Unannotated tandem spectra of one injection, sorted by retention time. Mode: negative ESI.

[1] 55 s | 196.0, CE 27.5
72.0:3 129.0:2 134.0:9 135.1:37 152.0:54 179.0:100

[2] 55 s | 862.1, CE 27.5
323.1:3 340.9:12 424.9:4 503.0:39 545.3:10 587.0:13 605.0:14 647.0:4 665.0:100

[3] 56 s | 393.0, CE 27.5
196.1:100

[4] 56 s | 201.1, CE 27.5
156.1:100

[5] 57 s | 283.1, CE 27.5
151.0:100 152.0:4

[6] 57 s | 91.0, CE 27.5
58.9:6 70.9:10 88.9:4 91.0:100

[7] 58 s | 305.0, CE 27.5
110.9:100

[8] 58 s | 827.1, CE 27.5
323.1:85 341.0:14 424.8:5 442.9:4 502.9:56 545.2:25 587.0:44 604.9:24 665.0:100 707.2:27 749.1:37 767.0:16 809.2:4

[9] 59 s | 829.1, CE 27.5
323.1:40 324.1:9 340.9:12 342.1:2 424.8:5 503.0:50 504.0:13 545.2:16 546.3:4 587.0:26 588.0:8 604.8:28 606.0:8 665.0:100 666.0:28 707.2:9 708.2:6 749.1:16 750.1:7 767.0:14 767.9:3 809.1:3

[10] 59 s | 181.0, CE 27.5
122.0:4 136.8:3 138.0:58 139.1:2 181.0:100

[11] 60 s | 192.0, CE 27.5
148.0:100

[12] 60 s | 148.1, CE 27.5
92.1:1 104.0:1 106.1:1 118.9:7 119.9:6 130.0:1 148.0:100

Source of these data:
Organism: Rattus norvegicus
Instrument: Thermo Q Exactive Orbitrap
Study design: Study of cerebral metabolite pools in rat brain after acute cocaine injection and after withdrawal following repeated cocaine, compared with controls.
This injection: method: negative mode, reversed phase C18-PFP; material: brain tissue; chromatography: Reversed phase; ACE Excel 2 C18-PFP (100 x 2.1mm, 2um)
Study: Cocaine administration and withdrawal
